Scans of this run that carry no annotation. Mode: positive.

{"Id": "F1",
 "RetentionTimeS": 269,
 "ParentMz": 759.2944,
 "msms": [[297.123, 54], [298.121, 17], [299.137, 55], [300.141, 13], [324.099, 12], [349.123, 11], [473.168, 12], [475.163, 16], [524.240, 12], [525.240, 12], [566.237, 13], [573.302, 10], [583.256, 100], [584.260, 24], [585.270, 24], [666.237, 10], [681.279, 15], [759.283, 74]]}

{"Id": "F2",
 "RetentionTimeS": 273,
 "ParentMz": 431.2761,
 "msms": [[145.098, 1], [161.129, 1], [166.089, 1], [254.248, 1], [355.247, 1], [355.267, 2], [356.267, 1], [357.270, 1], [362.202, 1], [390.852, 1], [399.320, 1], [411.224, 1], [413.305, 3], [416.475, 1], [417.346, 1], [429.269, 1], [429.348, 1], [431.278, 100]]}

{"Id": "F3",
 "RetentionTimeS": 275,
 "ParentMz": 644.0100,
 "msms": [[120.084, 5], [130.024, 6], [148.059, 7], [161.137, 5], [175.048, 6], [293.229, 6], [304.160, 6], [316.023, 6], [337.213, 5], [395.050, 5], [431.330, 6], [451.336, 6], [476.312, 7], [602.021, 11], [603.018, 6], [610.315, 5], [622.031, 7], [644.013, 100]]}

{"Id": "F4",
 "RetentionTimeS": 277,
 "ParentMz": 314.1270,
 "msms": [[79.008, 6], [105.017, 6], [149.058, 100], [150.064, 8], [155.144, 6], [159.065, 7], [163.112, 7], [180.080, 7], [180.101, 32], [198.006, 6], [204.035, 6], [240.053, 7], [269.150, 10], [274.046, 6], [278.218, 11], [299.094, 7], [301.159, 27], [312.234, 6]]}

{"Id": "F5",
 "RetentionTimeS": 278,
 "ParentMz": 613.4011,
 "msms": [[136.920, 24], [202.085, 100], [311.134, 33], [313.153, 37], [323.137, 34], [325.153, 34], [365.319, 31], [383.332, 73], [401.342, 25], [413.230, 34], [419.351, 20], [431.246, 32], [490.253, 22], [493.189, 25], [511.204, 35], [529.221, 24], [577.375, 25], [611.288, 41]]}

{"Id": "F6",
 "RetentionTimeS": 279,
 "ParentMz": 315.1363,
 "msms": [[105.033, 9], [121.091, 5], [124.077, 6], [149.059, 53], [162.091, 6], [166.082, 5], [178.050, 12], [180.101, 100], [181.104, 7], [204.029, 7], [214.070, 7], [222.043, 13], [240.054, 24], [242.055, 6], [258.066, 28], [301.152, 21], [302.157, 9], [303.177, 12]]}

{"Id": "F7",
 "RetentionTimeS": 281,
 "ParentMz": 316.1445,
 "msms": [[105.032, 7], [145.097, 5], [149.059, 100], [152.954, 5], [177.008, 5], [178.052, 8], [180.061, 5], [180.100, 65], [181.106, 8], [194.120, 5], [196.069, 6], [218.199, 6], [222.046, 7], [240.055, 8], [258.066, 8], [302.169, 5], [303.173, 15], [308.165, 7]]}

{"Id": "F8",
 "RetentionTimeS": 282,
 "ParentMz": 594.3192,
 "msms": [[124.074, 7], [136.074, 2], [164.071, 6], [180.102, 100], [181.105, 13], [285.159, 2], [301.155, 20], [302.155, 5], [303.170, 76], [304.174, 16], [343.164, 25], [344.172, 14], [345.172, 2], [466.234, 6], [468.247, 18], [469.250, 8], [591.320, 8], [592.315, 4]]}

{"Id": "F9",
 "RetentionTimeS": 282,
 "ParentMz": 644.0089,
 "msms": [[221.025, 9], [233.010, 9], [297.118, 12], [347.128, 9], [355.263, 9], [385.089, 12], [398.036, 11], [413.325, 13], [464.106, 12], [500.245, 9], [508.600, 10], [531.171, 9], [600.068, 12], [602.026, 21], [641.017, 23], [641.269, 9], [642.002, 10], [644.006, 100]]}

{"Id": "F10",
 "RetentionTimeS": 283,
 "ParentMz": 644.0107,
 "msms": [[180.094, 11], [256.124, 6], [330.146, 6], [333.108, 7], [339.264, 5], [355.085, 7], [370.089, 6], [432.312, 8], [463.290, 6], [489.239, 7], [495.224, 6], [525.630, 5], [551.187, 7], [585.784, 7], [616.232, 9], [631.369, 7], [641.003, 7], [644.009, 100]]}

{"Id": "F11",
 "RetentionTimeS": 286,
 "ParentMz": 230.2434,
 "msms": [[81.068, 75], [86.990, 67], [143.086, 57], [192.065, 52], [205.000, 65], [212.243, 100], [218.125, 55]]}

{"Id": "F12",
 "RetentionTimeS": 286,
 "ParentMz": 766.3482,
 "msms": [[180.102, 33], [241.124, 7], [267.118, 7], [297.123, 17], [299.138, 100], [300.142, 18], [301.159, 7], [303.175, 8], [464.216, 21], [465.215, 15], [475.171, 65], [476.176, 17], [477.182, 9], [640.250, 10], [648.986, 6], [763.314, 9], [764.334, 11], [766.350, 10]]}

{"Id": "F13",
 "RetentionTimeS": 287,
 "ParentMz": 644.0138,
 "msms": [[131.004, 7], [160.011, 8], [163.045, 9], [163.061, 7], [301.162, 7], [365.912, 7], [383.174, 7], [401.221, 9], [411.225, 7], [416.190, 8], [418.733, 7], [438.166, 7], [472.306, 12], [473.217, 9], [565.336, 7], [582.994, 7], [602.019, 14], [644.008, 100]]}

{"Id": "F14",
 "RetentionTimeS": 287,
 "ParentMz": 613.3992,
 "msms": [[135.120, 9], [141.016, 10], [147.118, 9], [159.110, 8], [161.135, 8], [202.085, 10], [207.176, 9], [227.136, 9], [365.320, 21], [383.331, 100], [399.311, 9], [413.238, 21], [493.188, 9], [511.198, 15], [512.217, 12], [519.354, 8], [559.357, 15], [577.373, 12]]}

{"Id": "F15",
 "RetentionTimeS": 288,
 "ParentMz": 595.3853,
 "msms": [[127.112, 15], [141.018, 18], [143.022, 14], [163.149, 14], [180.103, 60], [181.106, 16], [187.150, 17], [301.160, 19], [302.155, 25], [303.168, 100], [304.175, 29], [343.163, 37], [344.172, 29], [383.329, 50], [384.344, 30], [468.245, 16], [592.317, 25], [593.336, 72]]}

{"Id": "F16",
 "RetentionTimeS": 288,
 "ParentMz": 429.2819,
 "msms": [[95.085, 18], [137.095, 8], [201.167, 8], [210.187, 8], [227.118, 8], [240.183, 8], [251.179, 8], [273.147, 8], [315.675, 8], [337.052, 10], [369.329, 9], [388.238, 11], [391.183, 8], [402.027, 10], [413.304, 20], [414.316, 8], [419.492, 8], [429.279, 100]]}

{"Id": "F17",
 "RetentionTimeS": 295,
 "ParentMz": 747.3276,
 "msms": [[171.954, 3], [211.086, 4], [211.121, 5], [239.116, 4], [241.136, 7], [242.133, 4], [254.149, 4], [271.136, 4], [299.140, 100], [300.141, 16], [319.009, 3], [443.170, 3], [457.159, 8], [461.190, 35], [462.188, 9], [585.276, 11], [744.296, 4], [747.321, 9]]}

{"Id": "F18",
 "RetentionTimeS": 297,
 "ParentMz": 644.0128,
 "msms": [[90.965, 10], [191.178, 10], [238.233, 10], [275.956, 13], [287.110, 11], [387.180, 10], [461.241, 9], [474.010, 13], [497.867, 10], [524.243, 9], [528.257, 9], [534.044, 10], [551.194, 9], [569.480, 10], [572.222, 10], [580.259, 9], [617.976, 10], [644.014, 100]]}

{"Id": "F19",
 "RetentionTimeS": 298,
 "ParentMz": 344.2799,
 "msms": [[77.005, 4], [85.027, 33], [87.033, 4], [96.087, 5], [97.098, 4], [144.101, 6], [193.120, 5], [203.097, 5], [223.122, 4], [232.092, 4], [285.209, 16], [286.210, 9], [299.180, 4], [325.261, 9], [329.181, 5], [342.288, 7], [342.670, 4], [344.281, 100]]}

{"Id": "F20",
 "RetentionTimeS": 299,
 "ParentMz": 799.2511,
 "msms": [[299.083, 7], [319.090, 7], [320.097, 7], [331.105, 10], [337.081, 12], [348.981, 6], [355.097, 51], [356.098, 19], [357.104, 14], [487.726, 7], [551.235, 7], [615.930, 8], [623.221, 15], [624.238, 12], [640.610, 7], [641.227, 100], [642.226, 29], [711.752, 11]]}

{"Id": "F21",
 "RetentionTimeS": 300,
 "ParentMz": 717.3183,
 "msms": [[124.078, 6], [212.130, 7], [239.120, 7], [241.286, 9], [243.111, 6], [298.951, 6], [299.139, 100], [300.139, 28], [303.170, 7], [365.680, 6], [407.134, 6], [431.178, 26], [456.198, 8], [464.207, 7], [472.157, 7], [584.967, 8], [585.283, 13], [700.111, 6]]}

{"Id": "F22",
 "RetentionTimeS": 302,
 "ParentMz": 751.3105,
 "msms": [[119.021, 5], [176.074, 6], [223.975, 7], [253.136, 7], [299.134, 21], [313.036, 6], [326.073, 5], [326.149, 5], [344.091, 8], [353.060, 8], [353.956, 7], [378.131, 6], [437.193, 100], [438.208, 24], [439.218, 6], [461.201, 6], [561.228, 7], [601.251, 5]]}

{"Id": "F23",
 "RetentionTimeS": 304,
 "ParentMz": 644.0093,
 "msms": [[117.961, 6], [121.064, 6], [181.058, 5], [217.118, 5], [250.162, 5], [265.278, 6], [273.179, 4], [276.122, 5], [301.178, 4], [313.122, 4], [422.188, 4], [505.878, 6], [533.264, 6], [572.146, 5], [600.247, 6], [604.825, 5], [640.998, 10], [644.012, 100]]}

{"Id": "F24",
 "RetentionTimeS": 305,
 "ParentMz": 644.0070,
 "msms": [[181.115, 3], [195.096, 3], [232.126, 3], [234.080, 3], [238.972, 3], [267.115, 3], [287.140, 3], [329.052, 3], [368.080, 3], [412.285, 3], [448.948, 3], [474.729, 3], [588.255, 4], [595.979, 3], [600.942, 3], [606.093, 3], [641.005, 10], [644.011, 100]]}

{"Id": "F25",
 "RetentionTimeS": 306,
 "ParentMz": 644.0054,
 "msms": [[136.014, 8], [140.065, 8], [146.104, 7], [178.088, 7], [250.141, 8], [263.080, 8], [300.168, 7], [320.120, 12], [323.910, 11], [343.153, 8], [351.686, 9], [460.154, 7], [472.286, 9], [531.061, 8], [586.049, 8], [641.020, 10], [641.506, 7], [644.009, 100]]}

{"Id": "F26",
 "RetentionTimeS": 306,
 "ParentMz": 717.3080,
 "msms": [[142.979, 7], [154.016, 5], [211.127, 7], [225.136, 7], [233.055, 7], [271.139, 8], [299.139, 100], [300.138, 30], [306.177, 5], [315.993, 7], [373.131, 5], [431.178, 24], [465.200, 5], [477.264, 5], [585.271, 6], [586.288, 8], [595.138, 5], [603.196, 5]]}

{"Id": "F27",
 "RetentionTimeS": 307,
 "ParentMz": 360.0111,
 "msms": [[83.059, 6], [115.070, 6], [136.931, 6], [146.996, 8], [161.134, 6], [215.162, 6], [216.088, 7], [233.967, 6], [265.072, 6], [303.176, 5], [305.022, 5], [334.893, 7], [342.202, 43], [343.190, 6], [357.411, 5], [358.191, 13], [358.224, 100], [358.295, 18]]}

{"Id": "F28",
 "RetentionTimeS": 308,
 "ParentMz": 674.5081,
 "msms": [[117.092, 63], [117.991, 16], [175.139, 23], [192.099, 37], [227.118, 20], [253.133, 20], [298.012, 22], [299.131, 35], [309.017, 20], [325.081, 16], [348.205, 18], [371.166, 16], [385.147, 17], [425.014, 21], [481.153, 21], [507.303, 19], [523.570, 17], [674.505, 100]]}

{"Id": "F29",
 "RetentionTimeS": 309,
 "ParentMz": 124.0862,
 "msms": [[84.959, 4], [118.015, 9], [124.086, 100]]}

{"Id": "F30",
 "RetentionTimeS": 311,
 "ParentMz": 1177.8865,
 "msms": [[175.148, 2], [195.139, 2], [215.179, 2], [247.171, 2], [275.201, 2], [339.269, 3], [340.270, 1], [357.279, 100], [358.283, 24], [359.286, 4], [375.289, 10], [376.293, 3], [393.299, 2], [749.573, 1], [767.587, 1], [785.593, 27], [786.596, 14], [787.599, 4]]}

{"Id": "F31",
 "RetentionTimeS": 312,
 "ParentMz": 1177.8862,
 "msms": [[195.131, 2], [221.154, 2], [243.210, 3], [247.169, 2], [339.267, 3], [357.215, 2], [357.279, 100], [358.283, 21], [359.284, 5], [375.290, 7], [376.287, 2], [749.574, 2], [767.579, 2], [783.285, 3], [784.288, 2], [785.596, 34], [786.600, 18], [787.612, 4]]}

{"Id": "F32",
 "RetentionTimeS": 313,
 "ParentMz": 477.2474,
 "msms": [[82.945, 17], [131.027, 8], [160.022, 8], [177.013, 11], [395.219, 18], [413.238, 20], [415.246, 9], [415.285, 8], [426.256, 12], [431.247, 65], [431.430, 10], [449.259, 100], [450.261, 37], [451.263, 22], [467.271, 36], [468.276, 11], [468.552, 10], [475.301, 11]]}

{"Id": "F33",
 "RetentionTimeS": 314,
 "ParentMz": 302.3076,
 "msms": [[88.076, 6], [102.088, 5], [106.086, 6], [107.090, 4], [135.117, 4], [136.971, 5], [142.126, 8], [180.098, 9], [192.066, 4], [201.161, 5], [202.107, 4], [227.207, 4], [249.214, 5], [259.070, 4], [272.135, 4], [278.051, 5], [287.201, 10], [302.307, 100]]}

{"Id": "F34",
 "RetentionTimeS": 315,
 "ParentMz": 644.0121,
 "msms": [[109.022, 7], [133.087, 10], [169.038, 7], [249.127, 5], [264.114, 10], [327.895, 6], [337.112, 10], [349.916, 6], [361.113, 6], [427.102, 5], [460.348, 6], [544.400, 6], [578.311, 6], [598.567, 7], [598.979, 6], [622.024, 6], [641.003, 10], [644.011, 100]]}

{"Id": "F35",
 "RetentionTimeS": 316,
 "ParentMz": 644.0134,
 "msms": [[235.124, 5], [310.936, 7], [345.130, 7], [417.308, 7], [426.318, 6], [474.102, 6], [486.532, 5], [499.552, 5], [512.295, 5], [517.315, 6], [522.308, 6], [561.313, 8], [587.241, 6], [588.034, 6], [602.016, 11], [622.486, 5], [627.948, 5], [644.013, 100]]}

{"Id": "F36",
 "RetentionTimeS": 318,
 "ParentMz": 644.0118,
 "msms": [[140.063, 6], [153.052, 5], [191.056, 6], [213.970, 8], [227.118, 7], [314.878, 6], [340.200, 6], [343.166, 6], [376.204, 6], [378.745, 8], [382.217, 9], [394.990, 6], [564.145, 6], [574.217, 9], [595.778, 7], [622.218, 6], [641.008, 13], [644.012, 100]]}

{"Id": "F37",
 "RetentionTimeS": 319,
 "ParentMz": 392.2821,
 "msms": [[133.099, 16], [149.137, 8], [161.130, 11], [190.171, 10], [239.141, 10], [243.027, 9], [264.073, 9], [292.157, 12], [331.183, 9], [333.214, 8], [337.961, 11], [348.737, 11], [349.015, 13], [351.023, 8], [355.155, 11], [368.199, 10], [387.151, 9], [392.280, 100]]}

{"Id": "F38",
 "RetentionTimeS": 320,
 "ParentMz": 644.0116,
 "msms": [[98.973, 9], [148.065, 8], [165.085, 11], [206.964, 11], [213.156, 6], [250.975, 7], [262.932, 11], [291.161, 9], [311.102, 7], [423.659, 7], [472.300, 7], [539.260, 8], [596.218, 8], [613.020, 8], [623.288, 7], [641.012, 7], [641.364, 10], [644.011, 100]]}

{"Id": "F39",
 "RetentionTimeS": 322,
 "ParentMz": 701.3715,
 "msms": [[133.060, 3], [135.982, 3], [184.071, 7], [203.048, 3], [246.245, 3], [277.171, 4], [311.104, 3], [313.272, 4], [359.177, 3], [445.246, 3], [539.318, 15], [540.325, 5], [574.145, 4], [634.040, 4], [640.327, 3], [644.004, 10], [694.304, 4], [701.374, 100]]}

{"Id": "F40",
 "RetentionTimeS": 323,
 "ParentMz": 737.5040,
 "msms": [[111.075, 4], [113.024, 6], [118.054, 4], [175.122, 5], [179.088, 6], [184.072, 9], [202.990, 4], [211.118, 5], [341.127, 5], [347.172, 5], [464.255, 5], [473.503, 4], [571.206, 5], [607.202, 5], [657.541, 5], [660.001, 4], [697.989, 5], [737.500, 100]]}

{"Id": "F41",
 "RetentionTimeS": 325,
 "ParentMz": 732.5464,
 "msms": [[115.081, 23], [122.060, 15], [162.071, 13], [169.000, 19], [175.130, 20], [323.156, 14], [338.135, 20], [364.137, 20], [366.918, 23], [368.938, 17], [437.709, 22], [465.128, 26], [622.038, 14], [629.303, 15], [708.764, 15], [715.520, 20], [730.523, 17], [732.548, 100]]}

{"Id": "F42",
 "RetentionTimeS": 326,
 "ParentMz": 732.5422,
 "msms": [[86.096, 14], [115.071, 14], [117.090, 26], [184.073, 60], [186.087, 19], [199.085, 14], [275.120, 14], [305.110, 16], [312.917, 15], [329.917, 17], [333.072, 14], [365.923, 20], [407.309, 17], [541.238, 14], [573.262, 18], [675.383, 14], [690.009, 16], [732.551, 100]]}

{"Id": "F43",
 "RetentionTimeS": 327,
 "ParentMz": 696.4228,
 "msms": [[86.095, 33], [98.072, 41], [170.066, 32], [175.147, 38], [245.228, 76], [263.235, 70], [265.250, 59], [270.123, 29], [293.122, 30], [299.140, 33], [304.180, 33], [324.213, 33], [337.239, 32], [355.282, 100], [359.172, 39], [373.012, 34], [504.270, 29], [539.321, 65]]}

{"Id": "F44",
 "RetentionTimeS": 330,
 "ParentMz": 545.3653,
 "msms": [[162.113, 34], [192.072, 9], [239.987, 8], [289.154, 8], [301.158, 8], [327.666, 8], [337.121, 8], [339.283, 8], [372.767, 9], [461.516, 8], [506.201, 8], [512.190, 9], [520.110, 9], [530.315, 9], [534.229, 9], [542.293, 20], [543.276, 12], [545.364, 100]]}

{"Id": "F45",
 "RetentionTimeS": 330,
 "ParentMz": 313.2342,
 "msms": [[105.030, 8], [121.094, 4], [145.075, 6], [149.057, 19], [149.104, 9], [157.058, 5], [163.028, 8], [192.909, 4], [199.032, 4], [248.900, 7], [254.994, 5], [263.074, 5], [265.908, 5], [267.264, 6], [272.063, 5], [290.017, 5], [297.190, 8], [313.234, 100]]}

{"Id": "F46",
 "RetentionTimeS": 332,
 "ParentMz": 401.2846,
 "msms": [[115.962, 12], [125.100, 8], [133.059, 18], [137.134, 12], [159.114, 17], [209.099, 8], [245.186, 10], [247.931, 12], [249.188, 9], [255.208, 9], [365.005, 8], [371.739, 8], [379.007, 13], [380.978, 8], [383.332, 11], [384.331, 9], [399.311, 15], [401.285, 100]]}

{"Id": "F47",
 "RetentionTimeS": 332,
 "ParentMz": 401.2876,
 "msms": [[127.050, 5], [133.060, 8], [198.071, 5], [246.913, 6], [345.025, 5], [345.985, 7], [357.002, 5], [361.024, 8], [365.234, 5], [366.996, 5], [381.019, 5], [382.028, 6], [383.325, 7], [388.821, 5], [391.021, 6], [399.253, 6], [399.310, 14], [401.286, 100]]}

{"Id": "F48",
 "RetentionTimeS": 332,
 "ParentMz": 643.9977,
 "msms": [[133.084, 47], [194.932, 45], [230.057, 55], [253.104, 61], [300.291, 100], [327.104, 57], [374.836, 45], [391.209, 49], [411.339, 47], [413.978, 47], [542.203, 61], [560.217, 45], [583.870, 61], [610.252, 45], [619.011, 49], [623.333, 65], [628.261, 47], [628.383, 45]]}

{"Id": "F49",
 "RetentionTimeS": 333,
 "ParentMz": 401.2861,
 "msms": [[87.025, 20], [87.055, 7], [99.986, 8], [114.038, 7], [122.023, 6], [133.059, 7], [159.004, 10], [173.093, 8], [175.160, 8], [211.020, 6], [246.926, 7], [252.934, 6], [255.057, 12], [311.125, 7], [357.967, 8], [382.329, 7], [399.230, 10], [401.286, 100]]}

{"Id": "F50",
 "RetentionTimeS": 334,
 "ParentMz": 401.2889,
 "msms": [[133.061, 29], [219.994, 8], [288.935, 9], [295.099, 10], [307.313, 9], [311.173, 11], [327.026, 11], [331.226, 16], [336.984, 11], [355.961, 11], [367.000, 24], [377.004, 10], [378.004, 17], [382.018, 9], [383.285, 12], [383.331, 14], [390.020, 12], [401.289, 100]]}

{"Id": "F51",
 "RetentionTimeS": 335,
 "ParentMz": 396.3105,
 "msms": [[83.084, 9], [85.027, 25], [86.027, 7], [119.078, 9], [131.083, 9], [144.102, 9], [145.106, 9], [162.038, 10], [307.293, 15], [314.015, 10], [329.075, 8], [340.204, 9], [377.267, 8], [379.300, 20], [380.307, 8], [385.032, 9], [394.291, 15], [396.313, 100]]}

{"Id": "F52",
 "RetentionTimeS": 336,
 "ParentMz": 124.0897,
 "msms": [[79.054, 2], [83.063, 3], [84.042, 4], [99.950, 3], [102.968, 3], [107.060, 3], [108.043, 3], [124.086, 100]]}

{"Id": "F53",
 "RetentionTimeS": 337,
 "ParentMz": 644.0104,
 "msms": [[150.871, 11], [182.155, 8], [190.953, 13], [213.159, 8], [213.974, 15], [219.088, 8], [309.014, 10], [411.203, 9], [417.012, 9], [502.895, 9], [539.013, 12], [557.284, 24], [580.317, 9], [598.338, 10], [602.010, 17], [621.328, 12], [641.018, 14], [644.007, 100]]}

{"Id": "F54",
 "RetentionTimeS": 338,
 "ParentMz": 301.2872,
 "msms": [[81.068, 1], [82.070, 1], [83.082, 1], [95.086, 2], [211.207, 1], [252.269, 6], [253.269, 2], [264.270, 6], [282.279, 100], [283.282, 13], [284.293, 12], [285.297, 2]]}

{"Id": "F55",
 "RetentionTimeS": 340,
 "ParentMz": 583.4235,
 "msms": [[162.056, 33], [190.052, 13], [208.060, 42], [209.059, 12], [253.128, 19], [293.182, 21], [299.138, 14], [310.108, 13], [311.189, 99], [312.200, 11], [329.202, 100], [330.202, 12], [347.208, 43], [357.283, 21], [462.211, 13], [558.025, 11], [559.033, 11], [583.425, 68]]}

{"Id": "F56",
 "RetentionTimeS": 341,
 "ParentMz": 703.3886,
 "msms": [[184.073, 47], [251.078, 13], [284.153, 7], [295.152, 8], [343.104, 10], [344.168, 7], [348.330, 9], [460.993, 10], [528.349, 9], [539.297, 10], [541.291, 8], [541.338, 16], [563.508, 26], [564.512, 13], [565.515, 8], [644.009, 22], [644.229, 10], [703.387, 100]]}

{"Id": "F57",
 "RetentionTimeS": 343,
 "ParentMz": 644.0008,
 "msms": [[145.101, 40], [156.931, 39], [159.005, 42], [172.947, 97], [190.955, 56], [297.269, 58], [334.696, 42], [337.115, 39], [381.188, 39], [430.189, 43], [431.092, 40], [517.099, 43], [521.250, 76], [539.269, 90], [557.269, 100], [561.409, 54], [616.330, 63], [641.375, 53]]}

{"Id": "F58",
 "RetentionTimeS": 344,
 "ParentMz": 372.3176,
 "msms": [[85.028, 100], [86.032, 14], [120.969, 13], [144.099, 29], [199.973, 16], [211.204, 19], [227.197, 15], [245.938, 23], [247.938, 22], [267.942, 22], [293.166, 17], [301.297, 19], [313.238, 56], [316.020, 22], [332.048, 14], [348.004, 29], [349.005, 23], [370.297, 59]]}

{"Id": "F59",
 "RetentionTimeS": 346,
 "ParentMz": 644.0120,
 "msms": [[172.941, 13], [222.882, 16], [237.216, 9], [283.947, 8], [354.198, 8], [441.288, 8], [489.209, 8], [507.381, 9], [537.267, 8], [539.278, 8], [557.281, 36], [585.965, 9], [593.305, 13], [598.302, 10], [598.339, 9], [623.316, 10], [637.971, 8], [644.015, 100]]}

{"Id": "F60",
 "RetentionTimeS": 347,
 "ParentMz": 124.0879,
 "msms": [[84.044, 2], [113.948, 4], [120.004, 4], [124.086, 100]]}

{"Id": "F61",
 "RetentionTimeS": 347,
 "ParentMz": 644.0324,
 "msms": [[154.930, 86], [177.952, 43], [225.148, 28], [237.077, 35], [318.988, 33], [337.110, 29], [347.995, 49], [420.856, 30], [490.242, 30], [539.275, 100], [557.285, 61], [558.277, 63], [561.060, 29], [565.234, 36], [598.297, 53], [605.292, 33], [622.329, 37], [641.401, 41]]}

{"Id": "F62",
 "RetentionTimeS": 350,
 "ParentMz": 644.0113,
 "msms": [[81.071, 7], [127.037, 6], [133.084, 6], [172.944, 8], [213.965, 9], [286.993, 6], [388.164, 7], [456.846, 9], [521.275, 8], [539.271, 24], [540.305, 7], [557.285, 19], [558.291, 9], [580.296, 12], [593.298, 19], [598.319, 12], [642.326, 7], [644.014, 100]]}

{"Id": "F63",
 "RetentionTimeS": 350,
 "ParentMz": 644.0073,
 "msms": [[154.934, 16], [190.946, 7], [282.934, 8], [303.045, 10], [421.853, 9], [425.149, 8], [504.813, 8], [539.275, 19], [540.368, 10], [557.283, 14], [580.305, 13], [597.500, 8], [598.299, 19], [616.318, 7], [621.337, 8], [626.964, 8], [641.321, 8], [644.008, 100]]}

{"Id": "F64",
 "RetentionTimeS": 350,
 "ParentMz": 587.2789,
 "msms": [[164.924, 8], [180.102, 30], [211.124, 9], [271.142, 11], [297.123, 8], [299.138, 100], [300.142, 29], [301.152, 31], [302.159, 13], [303.165, 23], [343.165, 39], [344.178, 11], [419.226, 10], [463.216, 12], [464.220, 39], [465.221, 13], [558.006, 8], [587.286, 36]]}

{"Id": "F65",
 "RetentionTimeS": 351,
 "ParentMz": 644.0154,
 "msms": [[131.053, 6], [186.962, 5], [195.959, 9], [201.103, 5], [202.083, 6], [274.089, 5], [294.194, 5], [317.066, 10], [317.213, 6], [327.122, 5], [539.276, 5], [540.271, 5], [557.283, 20], [562.287, 7], [567.298, 7], [598.309, 7], [622.039, 6], [644.008, 100]]}

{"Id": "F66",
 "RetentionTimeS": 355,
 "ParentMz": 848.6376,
 "msms": [[86.101, 30], [115.076, 33], [168.062, 36], [197.131, 33], [214.999, 30], [219.205, 35], [247.020, 35], [279.237, 43], [312.100, 40], [320.289, 30], [376.194, 35], [455.786, 31], [484.252, 38], [749.459, 52], [768.853, 36], [831.470, 38], [831.689, 44], [848.632, 100]]}

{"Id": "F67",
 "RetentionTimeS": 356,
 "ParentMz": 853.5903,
 "msms": [[117.086, 4], [136.074, 3], [164.921, 4], [181.058, 4], [245.129, 3], [266.151, 3], [467.235, 3], [490.199, 4], [533.774, 3], [579.333, 4], [652.338, 3], [659.336, 3], [659.465, 3], [847.375, 3], [849.676, 4], [850.674, 3], [851.400, 3], [853.583, 100]]}

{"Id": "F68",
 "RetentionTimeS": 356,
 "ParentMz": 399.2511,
 "msms": [[81.069, 10], [85.027, 30], [86.028, 10], [101.097, 21], [119.083, 13], [125.074, 10], [131.010, 12], [133.974, 10], [199.074, 57], [200.075, 12], [299.160, 60], [300.160, 19], [322.131, 9], [338.198, 18], [377.001, 19], [397.313, 9], [397.351, 14], [399.255, 100]]}

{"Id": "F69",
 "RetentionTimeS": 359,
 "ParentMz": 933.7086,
 "msms": [[225.082, 5], [261.099, 9], [319.197, 6], [337.203, 41], [338.215, 17], [343.215, 13], [355.217, 91], [356.217, 19], [373.220, 14], [378.228, 12], [475.164, 14], [593.275, 5], [633.270, 6], [635.456, 100], [636.458, 44], [637.456, 12], [638.460, 7], [641.439, 5]]}

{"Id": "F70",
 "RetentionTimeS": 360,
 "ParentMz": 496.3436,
 "msms": [[91.039, 2], [106.048, 3], [124.999, 9], [133.088, 2], [140.146, 2], [157.184, 2], [184.073, 100], [239.230, 4], [240.244, 4], [259.253, 2], [313.273, 18], [314.279, 5], [331.281, 6], [395.159, 2], [423.236, 2], [437.210, 3], [478.316, 2], [496.339, 30]]}

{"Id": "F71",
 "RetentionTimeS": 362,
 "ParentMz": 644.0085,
 "msms": [[109.025, 16], [157.011, 10], [161.023, 9], [189.016, 8], [207.001, 10], [216.166, 12], [277.989, 10], [300.006, 9], [311.113, 8], [317.068, 29], [326.132, 9], [353.221, 9], [397.094, 10], [465.338, 10], [466.157, 9], [500.247, 9], [642.345, 10], [644.009, 100]]}

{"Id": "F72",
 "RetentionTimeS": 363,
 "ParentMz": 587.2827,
 "msms": [[120.078, 5], [138.092, 7], [180.101, 49], [225.106, 4], [241.128, 5], [271.141, 6], [273.164, 6], [284.115, 4], [285.122, 4], [297.122, 6], [299.139, 97], [300.142, 12], [301.155, 100], [302.161, 14], [303.171, 13], [343.167, 15], [464.220, 18], [466.247, 11]]}

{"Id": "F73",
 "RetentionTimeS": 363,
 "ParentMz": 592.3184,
 "msms": [[180.101, 47], [181.103, 4], [273.157, 4], [299.137, 30], [300.139, 13], [301.155, 100], [302.157, 20], [303.171, 50], [304.147, 5], [304.175, 6], [343.164, 16], [344.165, 5], [464.214, 6], [466.231, 13], [467.237, 6], [589.306, 16], [590.311, 7], [592.319, 9]]}

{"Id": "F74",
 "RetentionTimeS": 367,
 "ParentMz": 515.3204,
 "msms": [[85.028, 4], [86.100, 3], [104.107, 9], [144.103, 3], [146.981, 6], [152.032, 3], [269.024, 2], [275.208, 3], [313.275, 3], [341.283, 3], [395.214, 4], [407.363, 3], [438.256, 3], [451.988, 3], [459.247, 26], [513.329, 3], [513.463, 3], [515.319, 100]]}

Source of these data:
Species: Homo sapiens
Instrument: impact
Material: feces
Extract: ethanol-water (9:1)
Time: day 18
Method: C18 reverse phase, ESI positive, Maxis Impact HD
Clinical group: healthy
Data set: Malawi Legume Study
Tags: Stool, metabolomics
